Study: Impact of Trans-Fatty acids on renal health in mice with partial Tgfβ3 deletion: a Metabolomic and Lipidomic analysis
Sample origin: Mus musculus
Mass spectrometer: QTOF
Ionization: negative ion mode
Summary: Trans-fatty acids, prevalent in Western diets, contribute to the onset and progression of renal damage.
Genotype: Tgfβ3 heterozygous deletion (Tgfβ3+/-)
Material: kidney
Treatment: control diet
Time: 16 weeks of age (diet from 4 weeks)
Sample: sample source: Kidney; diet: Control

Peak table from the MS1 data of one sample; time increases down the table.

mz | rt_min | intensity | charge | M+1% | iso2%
411.207 | 4.92 | 1.9e3 | - | - | -
493.203 | 4.92 | 1.4e3 | - | - | -
481.221 | 4.92 | 1.3e3 | - | - | -
518.200 | 4.92 | 1.0e3 | - | - | -
459.232 | 4.92 | 9.7e2 | - | - | -
493.207 | 4.93 | 1.6e3 | - | - | -
383.189 | 4.93 | 1.4e3 | - | - | -
444.179 | 4.93 | 1.3e3 | - | - | -
374.957 | 4.93 | 1.0e3 | - | - | -
591.278 | 4.93 | 1.0e3 | - | - | -
561.302 | 4.95 | 2.8e3 | 1 | 33 | -
349.236 | 4.95 | 1.9e3 | - | - | -
473.273 | 4.97 | 3.9e3 | 1 | 34 | -
447.271 | 4.97 | 1.9e3 | - | - | -
535.303 | 4.97 | 1.6e3 | - | - | -
570.207 | 4.97 | 1.4e3 | - | - | -
176.951 | 4.97 | 1.0e3 | - | - | -
494.196 | 4.97 | 1.0e3 | - | - | -
492.195 | 4.98 | 2.4e3 | - | - | -
580.226 | 4.98 | 1.3e3 | - | - | -
100.953 | 5.00 | 1.1e3 | - | - | -
625.105 | 5.03 | 1.5e3 | - | - | -
646.408 | 5.07 | 9.8e2 | - | - | -
656.393 | 5.10 | 2.1e3 | 1 | 42 | -
218.870 | 5.13 | 1.0e3 | - | - | -
237.020 | 5.17 | 1.5e3 | - | - | -
331.264 | 5.18 | 1.5e3 | - | - | -
326.904 | 5.20 | 1.0e3 | - | - | -
239.904 | 5.25 | 1.8e3 | - | - | -
256.933 | 5.27 | 1.1e3 | - | - | -
120.954 | 5.27 | 9.6e2 | - | - | -
132.990 | 5.35 | 1.0e3 | - | - | -
150.915 | 5.37 | 1.2e3 | - | - | -
611.234 | 5.37 | 1.0e3 | - | - | -
550.283 | 5.40 | 1.6e3 | - | - | -
151.896 | 5.40 | 1.2e3 | - | - | -
225.917 | 5.42 | 1.2e3 | - | - | -
508.342 | 5.42 | 9.6e2 | - | - | -
244.972 | 5.45 | 2.5e3 | - | - | -
152.898 | 5.45 | 1.3e3 | - | - | -
207.977 | 5.45 | 1.3e3 | - | - | -
163.986 | 5.45 | 9.9e2 | - | - | -
786.491 | 5.47 | 1.0e3 | - | - | -
196.970 | 5.48 | 2.2e3 | - | - | -
182.955 | 5.48 | 1.4e3 | - | - | -
184.878 | 5.48 | 1.1e3 | - | - | -
330.979 | 5.50 | 1.4e3 | - | - | -
176.979 | 5.53 | 2.2e3 | - | - | -
152.901 | 5.55 | 1.1e3 | - | - | -
164.943 | 5.57 | 1.0e3 | - | - | -
784.476 | 5.58 | 1.1e3 | - | - | -
172.867 | 5.60 | 1.0e3 | - | - | -
828.503 | 5.62 | 1.1e3 | - | - | -
311.962 | 5.63 | 1.1e3 | - | - | -
226.967 | 5.65 | 9.9e2 | - | - | -
119.010 | 5.67 | 1.2e3 | - | - | -
596.393 | 5.72 | 2.4e3 | 1 | 48 | -
577.085 | 5.72 | 2.3e3 | - | - | -
874.540 | 5.72 | 1.4e3 | 1 | 57 | -
256.934 | 5.77 | 1.2e3 | - | - | -
327.034 | 5.80 | 1.3e3 | - | - | -
182.898 | 5.82 | 1.0e3 | - | - | -
830.517 | 5.83 | 1.4e3 | - | - | -
728.450 | 5.83 | 1.1e3 | - | - | -
467.318 | 5.87 | 1.1e3 | - | - | -
872.528 | 5.88 | 1.6e3 | - | - | -
504.067 | 5.88 | 1.2e3 | - | - | -
866.575 | 5.90 | 1.3e3 | - | - | -
551.359 | 5.92 | 2.5e3 | 1 | 41 | -
176.951 | 5.95 | 1.1e3 | - | - | -
299.022 | 5.95 | 1.0e3 | - | - | -
479.320 | 6.02 | 3.6e3 | - | - | -
430.007 | 6.02 | 1.8e3 | - | - | -
248.963 | 6.02 | 9.8e2 | - | - | -
357.027 | 6.03 | 2.7e3 | - | - | -
151.923 | 6.03 | 1.7e3 | - | - | -
299.025 | 6.03 | 1.3e3 | - | - | -
150.981 | 6.03 | 1.1e3 | - | - | -
480.323 | 6.07 | 1.3e3 | 1 | 38 | -
164.931 | 6.08 | 1.3e3 | - | - | -
156.997 | 6.08 | 1.1e3 | - | - | -
118.941 | 6.08 | 1.1e3 | - | - | -
684.425 | 6.08 | 1.1e3 | - | - | -
102.934 | 6.10 | 1.6e3 | - | - | -
100.953 | 6.10 | 1.2e3 | - | - | -
327.959 | 6.10 | 9.7e2 | - | - | -
810.493 | 6.17 | 1.2e3 | 1 | 55 | -
226.966 | 6.17 | 9.7e2 | - | - | -
256.994 | 6.18 | 9.6e2 | - | - | -
385.203 | 6.23 | 1.4e3 | - | - | -
546.122 | 6.23 | 1.0e3 | - | - | -
417.244 | 6.25 | 3.9e3 | - | - | -
431.260 | 6.25 | 3.3e3 | 1 | 22 | -
509.237 | 6.25 | 2.3e3 | 1 | 31 | -
622.249 | 6.25 | 2.2e3 | - | - | -
351.252 | 6.25 | 1.8e3 | - | - | -
491.263 | 6.25 | 1.4e3 | - | - | -
393.241 | 6.25 | 1.2e3 | - | - | -
446.194 | 6.25 | 1.1e3 | - | - | -
262.912 | 6.25 | 1.1e3 | - | - | -
520.216 | 6.25 | 1.0e3 | - | - | -
488.245 | 6.25 | 9.7e2 | - | - | -
413.222 | 6.27 | 1.9e3 | 1 | 24 | 30
842.517 | 6.27 | 1.6e3 | - | - | -
419.166 | 6.27 | 1.5e3 | - | - | -
470.199 | 6.27 | 1.3e3 | - | - | -
450.185 | 6.27 | 1.3e3 | - | - | -
653.102 | 6.27 | 1.3e3 | - | - | -
898.543 | 6.27 | 1.3e3 | 1 | 61 | -
464.164 | 6.27 | 1.2e3 | - | - | -
495.221 | 6.27 | 1.2e3 | - | - | -
483.238 | 6.27 | 1.1e3 | - | - | -
575.127 | 6.27 | 1.1e3 | - | - | -
519.277 | 6.27 | 9.7e2 | - | - | -
497.181 | 6.28 | 1.1e3 | - | - | -
680.058 | 6.30 | 3.1e3 | - | - | -
623.250 | 6.30 | 1.2e3 | 1 | 42 | -
418.247 | 6.32 | 1.3e3 | - | - | -
651.104 | 6.33 | 2.4e3 | - | - | -
730.466 | 6.35 | 1.0e3 | - | - | -
681.060 | 6.40 | 1.9e3 | - | - | -
931.519 | 6.40 | 1.3e3 | - | - | -
131.897 | 6.48 | 1.0e3 | - | - | -
256.933 | 6.50 | 1.3e3 | - | - | -
818.516 | 6.50 | 1.2e3 | - | - | -
754.467 | 6.50 | 1.1e3 | - | - | -
256.994 | 6.53 | 1.1e3 | - | - | -
288.911 | 6.58 | 1.1e3 | - | - | -
99.945 | 6.67 | 1.0e3 | - | - | -
226.968 | 6.68 | 1.0e3 | - | - | -
493.338 | 6.68 | 9.6e2 | - | - | -
166.995 | 6.72 | 1.7e3 | - | - | -
914.574 | 6.72 | 1.4e3 | - | - | -
92.902 | 6.72 | 1.0e3 | - | - | -
349.127 | 6.75 | 1.1e3 | - | - | -
221.976 | 6.75 | 9.6e2 | - | - | -
195.913 | 6.77 | 9.7e2 | - | - | -
207.976 | 6.78 | 1.4e3 | - | - | -
242.977 | 6.78 | 1.3e3 | - | - | -
256.994 | 6.82 | 1.0e3 | - | - | -
784.477 | 6.82 | 1.0e3 | - | - | -
102.934 | 6.83 | 1.6e3 | - | - | -
185.884 | 6.83 | 1.1e3 | - | - | -
57.951 | 6.87 | 9.8e2 | - | - | -
180.917 | 6.92 | 1.5e3 | - | - | -
221.971 | 6.93 | 9.9e2 | - | - | -
872.529 | 6.95 | 1.1e3 | - | - | -
184.878 | 6.98 | 9.7e2 | - | - | -
176.950 | 7.00 | 1.2e3 | - | - | -
834.547 | 7.03 | 2.3e3 | - | - | -
221.975 | 7.03 | 1.1e3 | - | - | -
236.950 | 7.05 | 1.0e3 | - | - | -
833.537 | 7.07 | 1.4e3 | - | - | -
835.551 | 7.12 | 1.2e3 | 1 | 45 | -
832.533 | 7.13 | 2.8e3 | - | - | -
248.962 | 7.13 | 1.0e3 | - | - | -
758.495 | 7.13 | 9.7e2 | - | - | -
844.530 | 7.20 | 1.0e3 | - | - | -
296.992 | 7.22 | 9.9e2 | - | - | -
198.892 | 7.25 | 1.0e3 | - | - | -
152.901 | 7.27 | 1.1e3 | - | - | -
310.965 | 7.28 | 1.9e3 | - | - | -
376.951 | 7.30 | 1.3e3 | - | - | -
672.027 | 7.30 | 1.0e3 | - | - | -
239.903 | 7.32 | 1.4e3 | - | - | -
856.507 | 7.35 | 1.1e3 | - | - | -
877.508 | 7.35 | 9.6e2 | - | - | -
813.512 | 7.38 | 1.7e3 | - | - | -
210.986 | 7.38 | 9.7e2 | - | - | -
814.522 | 7.40 | 2.4e3 | - | - | -
671.030 | 7.40 | 9.7e2 | - | - | -
812.508 | 7.43 | 4.0e3 | - | - | -
193.030 | 7.47 | 1.6e3 | - | - | -
815.526 | 7.47 | 1.2e3 | - | - | -
226.966 | 7.47 | 1.2e3 | - | - | -
621.438 | 7.47 | 1.2e3 | - | - | -
221.975 | 7.50 | 1.1e3 | - | - | -
712.457 | 7.50 | 9.9e2 | - | - | -
503.067 | 7.53 | 2.7e3 | - | - | -
355.987 | 7.53 | 1.6e3 | - | - | -
736.518 | 7.55 | 1.6e3 | 1 | 67 | -
255.943 | 7.55 | 1.0e3 | - | - | -
772.509 | 7.57 | 1.2e3 | - | - | -
256.995 | 7.57 | 1.1e3 | - | - | -
119.009 | 7.58 | 1.2e3 | - | - | -
431.046 | 7.58 | 1.1e3 | - | - | -
757.077 | 7.58 | 9.8e2 | - | - | -
176.950 | 7.60 | 1.3e3 | - | - | -
328.956 | 7.62 | 3.8e3 | - | - | -
381.987 | 7.62 | 2.3e3 | - | - | -
900.566 | 7.62 | 1.9e3 | - | - | -
896.529 | 7.63 | 1.3e3 | 1 | 63 | -
902.576 | 7.63 | 1.1e3 | - | - | -
330.978 | 7.65 | 1.2e3 | - | - | -
757.485 | 7.67 | 1.2e3 | - | - | -
901.572 | 7.67 | 9.6e2 | - | - | -
281.966 | 7.68 | 1.0e3 | - | - | -
756.482 | 7.72 | 2.1e3 | - | - | -
699.124 | 7.73 | 1.2e3 | - | - | -
263.867 | 7.73 | 1.0e3 | - | - | -
800.505 | 7.77 | 9.6e2 | 1 | 66 | -
670.029 | 7.78 | 1.6e3 | - | - | -
301.932 | 7.78 | 1.5e3 | - | - | -
727.119 | 7.78 | 1.3e3 | - | - | -
327.959 | 7.80 | 1.1e3 | - | - | -
826.523 | 7.82 | 1.8e3 | 1 | 49 | -
931.519 | 7.82 | 1.1e3 | 1 | 52 | -
770.497 | 7.83 | 1.9e3 | 1 | 64 | -
61.024 | 7.83 | 9.6e2 | - | - | -
429.048 | 7.85 | 4.0e3 | - | - | -
255.943 | 7.85 | 1.2e3 | - | - | -
182.897 | 7.85 | 1.1e3 | - | - | -
714.472 | 7.85 | 1.1e3 | 1 | 49 | -
882.549 | 7.87 | 2.1e3 | - | - | -
148.901 | 7.88 | 1.5e3 | - | - | -
377.949 | 7.88 | 9.6e2 | - | - | -
339.988 | 7.92 | 2.6e3 | - | - | -
522.993 | 7.92 | 1.1e3 | - | - | -
449.972 | 7.95 | 1.8e3 | - | - | -
283.009 | 7.95 | 1.4e3 | - | - | -
859.549 | 7.95 | 1.2e3 | - | - | -
605.406 | 7.95 | 1.1e3 | - | - | -
726.121 | 7.97 | 1.8e3 | - | - | -
152.897 | 7.97 | 9.9e2 | - | - | -
883.552 | 7.98 | 1.4e3 | - | - | -
858.547 | 8.00 | 2.2e3 | - | - | -
802.517 | 8.00 | 1.8e3 | - | - | -
258.916 | 8.00 | 1.2e3 | - | - | -
119.010 | 8.00 | 1.1e3 | - | - | -
151.896 | 8.02 | 9.9e2 | - | - | -
794.497 | 8.03 | 1.4e3 | 1 | 61 | -
725.122 | 8.07 | 2.5e3 | - | - | -
608.039 | 8.08 | 1.5e3 | 1 | 38 | -
299.024 | 8.08 | 1.3e3 | - | - | -
225.917 | 8.12 | 1.4e3 | - | - | -
900.580 | 8.12 | 9.8e2 | - | - | -
219.968 | 8.13 | 1.8e3 | - | - | -
256.934 | 8.15 | 1.6e3 | - | - | -
198.892 | 8.17 | 1.0e3 | - | - | -
835.555 | 8.18 | 1.4e3 | 1 | 78 | -
340.985 | 8.20 | 1.3e3 | - | - | -
746.045 | 8.22 | 1.4e3 | - | - | -
293.987 | 8.23 | 2.5e3 | - | - | -
284.987 | 8.23 | 1.3e3 | - | - | -
451.969 | 8.25 | 1.0e3 | - | - | -
235.926 | 8.28 | 2.5e3 | - | - | -
465.921 | 8.30 | 1.2e3 | - | - | -
238.980 | 8.30 | 1.1e3 | - | - | -
820.513 | 8.30 | 9.9e2 | - | - | -
758.497 | 8.32 | 2.8e3 | 1 | 50 | 18
830.553 | 8.33 | 2.6e3 | 1 | 44 | -
295.993 | 8.33 | 1.6e3 | - | - | -
796.513 | 8.37 | 3.0e3 | 1 | 47 | -
248.963 | 8.37 | 1.4e3 | - | - | -
363.928 | 8.37 | 1.3e3 | - | - | -
151.896 | 8.40 | 9.6e2 | - | - | -
744.048 | 8.42 | 1.7e3 | - | - | -
201.896 | 8.47 | 1.1e3 | - | - | -
221.975 | 8.52 | 1.0e3 | - | - | -
327.961 | 8.52 | 1.0e3 | - | - | -
754.077 | 8.53 | 3.4e3 | - | - | -
413.003 | 8.53 | 1.5e3 | - | - | -
846.547 | 8.53 | 9.9e2 | - | - | -
884.562 | 8.55 | 1.5e3 | 1 | 56 | -
682.058 | 8.55 | 1.5e3 | - | - | -
958.498 | 8.58 | 1.3e3 | - | - | -
828.537 | 8.60 | 1.6e3 | 1 | 60 | -
523.990 | 8.60 | 1.4e3 | - | - | -
917.539 | 8.62 | 1.6e3 | - | - | -
374.955 | 8.67 | 2.9e3 | - | - | -
329.958 | 8.68 | 1.4e3 | - | - | -
235.926 | 8.70 | 2.6e3 | - | - | -
756.076 | 8.70 | 1.8e3 | - | - | -
804.067 | 8.72 | 1.0e3 | - | - | -
886.577 | 8.75 | 1.1e3 | - | - | -
812.511 | 8.77 | 2.8e3 | - | - | -
774.526 | 8.77 | 1.0e3 | - | - | -
714.470 | 8.77 | 1.0e3 | - | - | -
370.004 | 8.78 | 2.4e3 | - | - | -
856.501 | 8.78 | 9.9e2 | - | - | -
533.023 | 8.82 | 2.6e3 | - | - | -
521.993 | 8.82 | 2.2e3 | - | - | -
813.513 | 8.82 | 1.5e3 | - | - | -
402.976 | 8.82 | 1.1e3 | - | - | -
386.983 | 8.82 | 1.1e3 | - | - | -
712.456 | 8.85 | 9.8e2 | - | - | -
772.510 | 8.87 | 1.1e3 | 1 | 50 | -
755.078 | 8.88 | 2.3e3 | - | - | -
957.976 | 8.90 | 1.6e3 | - | - | -
598.008 | 8.92 | 1.2e3 | 1 | 41 | -
444.021 | 8.93 | 1.0e3 | - | - | -
299.936 | 8.95 | 3.3e3 | - | - | -
459.004 | 8.97 | 3.3e3 | - | - | -
956.984 | 8.97 | 2.1e3 | 2 | 86 | -
430.048 | 8.97 | 1.6e3 | - | - | -
778.502 | 8.98 | 1.7e3 | - | - | -
802.518 | 8.98 | 1.2e3 | 1 | 54 | -
236.950 | 8.98 | 1.1e3 | - | - | -
254.937 | 9.03 | 3.6e3 | - | - | -
816.539 | 9.03 | 2.7e3 | 1 | 46 | -
265.972 | 9.03 | 2.4e3 | - | - | -
752.488 | 9.03 | 1.4e3 | - | - | -
534.021 | 9.05 | 1.7e3 | - | - | -
401.975 | 9.05 | 1.1e3 | - | - | -
152.901 | 9.07 | 1.0e3 | - | - | -
263.867 | 9.07 | 1.0e3 | - | - | -
822.524 | 9.07 | 9.9e2 | - | - | -
860.562 | 9.08 | 1.7e3 | 1 | 63 | -
221.975 | 9.08 | 1.0e3 | - | - | -
818.550 | 9.10 | 2.6e3 | 1 | 38 | -
207.978 | 9.10 | 1.2e3 | - | - | -
327.959 | 9.10 | 1.1e3 | - | - | -
330.954 | 9.12 | 1.7e3 | - | - | -
448.977 | 9.12 | 1.5e3 | - | - | -
745.049 | 9.15 | 1.1e3 | - | - | -
862.580 | 9.17 | 1.3e3 | - | - | -
606.040 | 9.18 | 3.8e3 | - | - | -
181.927 | 9.18 | 1.8e3 | - | - | -
596.011 | 9.18 | 1.6e3 | - | - | -
818.067 | 9.18 | 9.9e2 | - | - | -
256.012 | 9.20 | 1.2e3 | - | - | -
363.928 | 9.20 | 1.0e3 | - | - | -
460.002 | 9.22 | 2.3e3 | - | - | -
607.041 | 9.23 | 2.0e3 | - | - | -
864.538 | 9.23 | 1.1e3 | 1 | 68 | -
792.493 | 9.25 | 3.2e3 | 1 | 47 | 37
256.934 | 9.25 | 1.5e3 | - | - | -
799.140 | 9.27 | 1.0e3 | - | - | -
754.502 | 9.28 | 1.9e3 | 1 | 53 | -
840.537 | 9.28 | 1.3e3 | 1 | 44 | -
948.990 | 9.30 | 2.7e3 | 2 | 90 | -
971.994 | 9.30 | 1.4e3 | 2 | 113 | -
99.945 | 9.35 | 9.7e2 | - | - | -
58.959 | 9.38 | 3.5e3 | - | - | -
304.913 | 9.38 | 2.9e3 | - | - | -
129.880 | 9.38 | 1.6e3 | - | - | -
426.968 | 9.38 | 1.6e3 | - | - | -
397.227 | 9.38 | 1.4e3 | - | - | -
554.222 | 9.38 | 1.4e3 | 1 | 39 | -
159.982 | 9.38 | 1.3e3 | - | - | -
611.320 | 9.40 | 3.6e3 | 1 | 40 | 14
560.215 | 9.40 | 3.3e3 | - | - | -
135.902 | 9.40 | 3.2e3 | - | - | -
495.323 | 9.40 | 3.0e3 | 1 | 34 | -
930.940 | 9.40 | 3.0e3 | - | - | -
128.878 | 9.40 | 2.4e3 | - | - | -
564.251 | 9.40 | 2.2e3 | 1 | 34 | -
531.239 | 9.40 | 2.0e3 | 1 | 37 | -
262.859 | 9.40 | 1.8e3 | - | - | -
861.673 | 9.40 | 1.7e3 | 1 | 67 | -
635.410 | 9.40 | 1.4e3 | 1 | 36 | -
528.238 | 9.40 | 1.4e3 | - | - | -
266.152 | 9.40 | 1.3e3 | - | - | -
562.297 | 9.40 | 1.3e3 | - | - | -
530.240 | 9.40 | 1.1e3 | - | - | -
406.862 | 9.40 | 1.0e3 | - | - | -
86.954 | 9.40 | 9.9e2 | - | - | -
896.568 | 9.40 | 9.9e2 | 1 | 82 | 104
525.239 | 9.40 | 9.6e2 | - | - | -
88.970 | 9.42 | 3.0e3 | - | - | -
114.989 | 9.42 | 2.9e3 | - | - | -
217.861 | 9.42 | 2.6e3 | - | - | -
563.334 | 9.42 | 2.5e3 | 1 | 40 | -
353.202 | 9.42 | 2.4e3 | - | - | -
160.990 | 9.42 | 2.4e3 | - | - | -
552.267 | 9.42 | 2.4e3 | 1 | 45 | 41
473.284 | 9.42 | 2.2e3 | 1 | 36 | -
126.936 | 9.42 | 1.6e3 | - | - | -
677.207 | 9.42 | 1.5e3 | 1 | 47 | -
529.237 | 9.42 | 1.5e3 | - | - | -
327.184 | 9.42 | 1.4e3 | - | - | -
916.621 | 9.42 | 1.3e3 | 1 | 69 | -
122.931 | 9.42 | 1.3e3 | - | - | -
906.596 | 9.42 | 1.3e3 | 1 | 64 | 62
138.907 | 9.42 | 1.1e3 | - | - | -
126.881 | 9.43 | 3.1e3 | - | - | -
338.874 | 9.43 | 3.1e3 | - | - | -
235.926 | 9.43 | 3.0e3 | - | - | -
90.905 | 9.43 | 2.2e3 | - | - | -
218.869 | 9.43 | 2.0e3 | - | - | -
420.844 | 9.43 | 1.9e3 | 1 | 38 | -
485.274 | 9.43 | 1.8e3 | 1 | 49 | -
94.917 | 9.43 | 1.6e3 | - | - | -
591.329 | 9.43 | 1.2e3 | - | - | -
631.257 | 9.43 | 1.2e3 | 1 | 42 | -
667.179 | 9.43 | 1.1e3 | - | - | -
61.989 | 9.43 | 1.0e3 | - | - | -
514.276 | 9.43 | 1.0e3 | - | - | -
366.905 | 9.43 | 9.7e2 | - | - | -
93.909 | 9.45 | 3.8e3 | - | - | -
242.944 | 9.45 | 2.1e3 | - | - | -
597.305 | 9.45 | 1.5e3 | 1 | 59 | -
550.331 | 9.45 | 1.3e3 | - | - | -
974.931 | 9.45 | 1.1e3 | - | - | -
561.216 | 9.45 | 1.0e3 | - | - | -
630.960 | 9.45 | 9.7e2 | - | - | -
307.856 | 9.47 | 3.7e3 | - | - | -
221.948 | 9.47 | 3.1e3 | - | - | -
176.950 | 9.47 | 1.5e3 | - | - | -
174.878 | 9.47 | 1.3e3 | - | - | -
